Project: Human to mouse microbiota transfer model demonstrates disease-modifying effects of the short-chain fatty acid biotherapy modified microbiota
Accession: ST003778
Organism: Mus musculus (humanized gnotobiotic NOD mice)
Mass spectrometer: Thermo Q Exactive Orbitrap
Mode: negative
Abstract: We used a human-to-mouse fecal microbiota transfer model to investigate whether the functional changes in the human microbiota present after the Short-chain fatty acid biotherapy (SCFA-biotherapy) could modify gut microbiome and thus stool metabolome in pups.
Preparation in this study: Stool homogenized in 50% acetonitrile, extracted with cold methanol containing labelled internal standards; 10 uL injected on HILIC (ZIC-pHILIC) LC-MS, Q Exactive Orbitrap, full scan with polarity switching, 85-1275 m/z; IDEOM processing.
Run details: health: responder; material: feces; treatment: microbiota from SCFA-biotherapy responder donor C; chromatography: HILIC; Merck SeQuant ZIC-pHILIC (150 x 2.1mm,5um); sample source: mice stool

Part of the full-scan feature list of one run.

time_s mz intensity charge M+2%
17 106.041 7.8e5 - -
79 106.041 1.0e6 1 -
175 713.473 2.9e5 - -
176 487.305 8.7e5 1 32
182 746.506 3.0e5 - -
182 441.252 2.6e5 - -
183 462.254 1.8e6 1 -
183 487.263 4.8e5 - -
184 738.507 2.8e6 1 -
184 865.499 2.0e6 1 -
184 509.249 1.5e6 2 -
184 740.518 1.2e6 1 -
184 589.471 4.9e5 - -
184 602.485 3.8e5 - -
184 666.059 3.3e5 - -
184 578.486 3.2e5 - -
184 717.521 3.2e5 - -
184 747.515 2.9e5 - -
185 640.498 2.7e6 1 -
185 714.507 2.6e6 - -
185 495.349 2.6e6 - -
185 923.504 1.2e6 1 -
185 539.450 7.3e5 - -
185 582.473 4.8e5 - -
185 427.255 3.8e5 - -
186 481.333 1.7e6 - -
186 616.460 1.7e6 1 -
186 625.479 1.6e6 1 -
186 486.257 1.1e6 2 -
186 435.232 8.8e5 - -
186 468.303 8.4e5 - -
186 630.477 6.8e5 - -
186 633.508 4.9e5 - -
186 315.643 4.5e5 - -
186 473.277 4.2e5 - -
186 296.235 4.0e5 - -
186 815.497 2.7e5 - -
186 96.960 2.6e5 - -
187 588.467 2.1e6 - -
187 326.225 1.5e6 - -
187 549.452 4.4e5 - -
187 89.021 2.9e5 - -
188 715.510 1.0e6 - -
188 576.470 8.5e5 - -
188 533.457 6.5e5 - -
188 528.307 5.5e5 - -
188 449.750 4.7e5 - -
189 286.222 1.9e6 - -
189 654.513 1.6e6 - -
189 577.483 1.2e6 - -
189 279.734 9.0e5 - -
189 653.457 8.9e5 - -
189 496.355 8.7e5 - -
189 595.491 8.3e5 - -
189 448.742 7.3e5 - -
189 285.215 6.7e5 - -
189 461.360 5.4e5 - -
189 551.467 4.5e5 - -
189 508.317 2.9e6 - -
189 489.276 1.8e6 - -
189 535.304 1.3e6 - -
189 474.256 1.2e6 - -
189 521.292 8.4e5 - -
189 460.241 6.1e5 - -
189 541.319 5.2e5 - -
190 574.452 2.4e6 - -
190 575.465 2.2e6 - -
190 566.351 1.8e6 - -
190 555.440 1.6e6 - -
190 505.298 1.5e6 - -
190 453.358 1.3e6 - -
190 602.444 1.1e6 1 -
190 551.298 1.1e6 - -
191 593.477 2.8e6 1 -
191 552.337 2.2e6 - -
191 496.315 1.5e6 - -
191 538.321 1.2e6 - -
191 313.218 8.3e5 - -
191 357.280 7.3e5 - -
192 523.305 2.0e6 - -
192 591.462 1.8e6 - -
192 338.314 1.6e6 - -
192 294.220 1.1e6 - -
192 525.323 9.6e5 - -
193 527.303 1.9e6 - -
193 339.200 1.5e6 - -
194 445.332 2.7e6 - -
194 415.357 2.3e6 - -
202 227.128 2.7e6 - -
221 538.490 2.9e6 - -
221 249.149 2.7e6 - -
224 219.175 2.5e6 - -
227 92.065 2.0e6 - -
229 235.170 2.6e6 - -
229 557.456 2.2e6 - -
229 394.227 1.9e6 - -
230 325.238 2.3e6 - -
231 283.207 2.6e6 - -
234 433.332 2.6e6 - -
234 354.273 2.1e6 - -
235 256.251 2.0e6 - -
236 272.231 2.4e6 - -
236 484.317 2.3e6 - -
237 247.162 2.8e6 - -
237 568.302 2.3e6 - -
237 251.202 2.6e6 - -
240 285.243 2.6e6 - -
240 595.493 2.0e6 - -
241 291.137 2.0e6 - -
242 521.456 2.2e6 - -
243 447.348 1.9e6 - -
244 467.308 2.3e6 - -
244 481.257 1.9e6 - -
245 459.376 2.1e6 - -
245 557.457 1.6e6 - -
246 554.320 2.3e6 - -
246 269.176 2.2e6 - -
247 365.342 2.1e6 - -
247 502.325 2.0e6 - -
247 479.321 2.5e6 - -
247 454.284 2.4e6 - -
247 339.327 2.0e6 - -
247 255.160 1.8e6 - -
250 327.252 2.8e6 - -
250 494.297 2.0e6 - -
250 377.233 1.4e6 - -
251 94.980 2.3e6 - -
251 285.170 1.9e6 - -
252 277.201 2.6e6 - -
254 433.332 2.8e6 - -
256 457.337 1.8e6 - -
258 486.330 2.3e6 - -
259 514.244 2.4e6 - -
260 450.262 2.8e6 - -
260 283.207 1.9e6 - -
261 349.002 2.4e6 - -
261 325.202 1.8e6 - -
262 214.189 2.2e6 - -
263 219.175 2.8e6 - -
263 459.375 2.7e6 - -
263 512.835 2.3e6 - -
263 185.118 1.2e6 - -
264 391.210 2.5e6 - -
264 650.348 2.0e6 - -
264 255.197 1.9e6 - -
264 570.313 1.8e6 - -
264 92.066 1.8e6 - -
265 313.108 2.3e6 - -
265 482.302 1.9e6 - -
265 301.166 2.3e6 - -
266 269.212 1.6e6 - -
266 172.106 1.5e6 - -
267 532.303 2.3e6 - -
267 283.207 1.9e6 - -
269 589.302 2.6e6 - -
270 281.198 1.8e6 - -
271 301.165 2.4e6 - -
271 235.170 2.1e6 - -
271 294.649 1.4e6 - -
273 513.271 1.7e6 - -
273 172.106 1.5e6 - -
273 487.306 1.4e6 - -
273 293.067 1.3e6 - -
274 584.356 2.3e6 - -
274 449.326 1.1e6 - -
275 619.421 1.7e6 - -
275 512.333 2.5e6 - -
275 129.056 2.1e6 - -
275 460.284 1.9e6 - -
275 442.281 1.8e6 - -
276 440.268 2.8e6 - -
276 941.509 2.8e6 1 -
276 454.284 2.4e6 - -
276 522.245 2.1e6 - -
276 395.165 1.8e6 - -
276 253.120 1.5e6 - -
277 450.297 1.6e6 - -
277 371.244 1.5e6 - -
277 173.118 1.2e6 - -
278 528.263 2.4e6 - -
279 380.176 2.1e6 - -
279 315.181 2.0e6 - -
279 369.227 2.0e6 - -
279 261.134 1.9e6 - -
279 359.186 1.5e6 - -
279 241.145 1.4e6 - -
280 128.035 2.9e6 - -
280 367.212 2.8e6 - -
280 225.113 2.7e6 - -
280 425.218 2.7e6 - -
280 619.298 2.6e6 - -
280 565.323 2.3e6 - -
280 271.155 2.2e6 - -
280 317.197 2.1e6 - -
280 271.130 2.1e6 - -
280 276.140 2.1e6 - -
280 298.133 2.0e6 2 -
280 245.139 1.9e6 - -
280 405.223 1.9e6 - -
280 304.118 1.9e6 - -
280 330.203 1.8e6 - -
280 211.097 1.7e6 - -
280 381.191 1.7e6 - -
280 203.100 1.7e6 - -
280 292.124 1.6e6 - -
280 601.286 1.6e6 - -
280 309.146 1.6e6 - -
280 215.129 1.6e6 - -
280 460.786 1.6e6 - -
280 339.178 1.4e6 - -
280 365.197 1.3e6 - -
280 261.171 1.2e6 - -
280 199.097 1.1e6 - -
281 264.138 2.8e6 - -
281 417.249 2.6e6 - -
281 407.207 2.5e6 - -
281 504.234 2.5e6 - -
281 301.202 2.5e6 - -
281 471.241 2.4e6 - -
281 203.129 2.4e6 - -
281 423.177 2.4e6 - -
281 207.086 2.3e6 - -
281 325.202 2.3e6 - -
281 298.118 2.2e6 - -
281 353.196 2.1e6 - -
281 323.659 2.0e6 2 -
281 362.226 1.9e6 - -
281 185.118 1.8e6 - -
281 389.252 1.8e6 - -
281 327.181 1.8e6 - -
281 163.105 1.8e6 - -
281 201.113 1.6e6 - -
281 355.213 1.6e6 - -
281 197.092 1.6e6 - -
281 401.589 1.5e6 - -
281 233.102 1.5e6 - -
281 255.160 1.5e6 - -
281 269.176 1.5e6 - -
281 411.204 1.4e6 - -
281 319.213 1.4e6 - -
281 654.298 1.3e6 - -
281 523.248 1.3e6 - -
281 329.197 1.2e6 - -
281 429.247 1.2e6 - -
281 269.139 1.1e6 - -
281 367.178 1.0e6 - -
281 95.952 9.5e5 - -
282 349.141 2.7e6 - -
282 193.070 2.4e6 - -
282 224.609 2.4e6 - -
282 306.124 2.1e6 - -
282 244.605 2.1e6 - -
282 195.102 1.8e6 - -
282 486.224 1.7e6 - -
282 213.113 1.7e6 - -
282 150.097 1.5e6 - -
282 219.602 1.3e6 - -
283 292.142 1.5e6 - -
284 478.294 1.5e6 - -
284 225.161 1.3e6 - -
284 477.305 1.1e6 - -
284 619.420 8.7e5 - -
284 333.008 6.2e5 - -
285 329.104 6.7e5 - -
286 454.284 9.1e5 - -
286 243.223 8.3e5 - -
286 472.351 6.9e5 - -
286 392.289 6.5e5 - -
287 504.341 1.3e6 - -
287 305.107 1.3e6 - -
287 349.002 1.1e6 - -
287 385.094 9.2e5 - -
287 605.405 7.0e5 - -
288 100.985 8.4e5 - -
289 471.347 1.9e6 - -
289 314.107 1.0e6 - -
289 311.162 9.1e5 - -
289 341.106 7.8e5 - -
290 490.361 2.3e6 - -
290 129.092 1.3e6 - -
290 425.289 1.3e6 - -
290 557.329 8.7e5 - -
290 361.139 7.2e5 - -
290 445.198 7.1e5 - -
290 291.054 6.9e5 - -
291 485.220 2.8e6 - -
291 243.171 2.6e6 - -
291 531.283 2.6e6 - -
291 214.109 2.5e6 - -
291 380.175 1.4e6 - -
291 287.056 1.2e6 - -
291 315.144 1.2e6 - -
291 347.078 1.0e6 - -
291 341.175 7.5e5 - -
291 517.352 7.2e5 - -
292 237.113 2.8e6 - -
292 347.244 2.7e6 - -
292 219.602 2.5e6 - -
292 293.132 2.4e6 - -
292 391.209 2.2e6 - -
292 405.225 2.1e6 - -
292 446.156 2.0e6 - -
292 319.213 1.9e6 - -
292 211.098 1.8e6 - -
292 339.180 1.6e6 - -
292 330.203 1.6e6 - -
292 378.201 1.5e6 - -
292 253.119 1.5e6 - -
292 275.187 1.5e6 - -
292 374.162 1.5e6 - -
292 317.150 1.5e6 - -
292 327.181 1.5e6 - -
292 332.117 1.4e6 - -
292 423.202 1.3e6 - -
292 393.264 1.3e6 - -
292 422.193 1.3e6 - -
292 439.207 1.3e6 - -
292 193.070 1.2e6 - -
292 440.208 1.2e6 - -
292 369.191 1.2e6 - -
292 313.165 1.2e6 - -
292 336.157 1.2e6 - -
292 466.292 1.2e6 - -
292 266.127 1.1e6 - -
292 284.114 1.1e6 - -
292 244.606 1.1e6 - -
292 307.083 1.1e6 - -
292 319.131 1.1e6 - -
292 365.233 1.0e6 - -
292 429.246 9.7e5 - -
292 237.077 9.2e5 - -
292 401.193 9.0e5 - -
292 351.217 8.6e5 - -
292 323.161 8.4e5 - -
292 281.103 8.3e5 - -
292 335.077 7.8e5 - -
292 292.120 7.3e5 - -
292 311.148 7.2e5 - -
292 349.093 7.0e5 - -
292 486.189 6.8e5 - -
292 241.119 6.8e5 - -
293 225.113 2.8e6 - -
293 157.087 2.8e6 - -
293 229.156 2.8e6 - -
293 325.141 2.7e6 - -
293 357.192 2.6e6 - -
293 401.217 2.4e6 - -
293 269.115 2.2e6 - -
293 281.140 2.2e6 - -
293 203.084 2.2e6 - -
293 317.114 2.1e6 - -
293 301.202 1.9e6 - -
293 202.076 1.9e6 - -
293 261.171 1.7e6 - -
293 405.160 1.7e6 - -
293 417.248 1.6e6 - -
293 235.152 1.5e6 - -
293 211.081 1.4e6 - -
293 255.160 1.4e6 - -
293 355.176 1.4e6 - -
293 375.202 1.3e6 - -
293 377.088 1.2e6 - -
293 269.139 1.2e6 - -
293 318.151 1.2e6 - -
293 213.113 1.1e6 - -
293 429.093 1.1e6 - -
293 592.225 1.0e6 - -
293 227.104 1.0e6 - -
293 466.198 1.0e6 - -
293 299.186 1.0e6 - -
293 391.155 1.0e6 - -
293 441.212 9.8e5 - -
293 281.067 9.4e5 - -
293 392.183 9.4e5 - -
293 399.203 9.1e5 - -
293 320.114 9.0e5 - -
293 386.225 9.0e5 - -
293 303.181 8.9e5 - -
293 379.212 8.9e5 - -
293 363.181 8.1e5 - -
293 396.175 8.0e5 - -
293 179.100 7.5e5 - -
293 215.129 7.5e5 - -
293 276.089 7.3e5 - -
293 360.109 7.0e5 - -
293 355.212 6.9e5 - -
293 234.077 6.8e5 - -
293 280.083 6.5e5 - -
293 460.207 5.9e5 - -
294 393.166 2.8e6 1 -
294 317.197 2.5e6 - -
294 315.181 2.4e6 - -
294 319.074 2.3e6 - -
294 278.103 1.8e6 - -
294 403.233 1.7e6 - -
294 232.114 1.7e6 - -
294 185.106 1.7e6 - -
294 404.195 1.5e6 - -
294 279.087 1.5e6 - -
294 289.166 1.4e6 - -
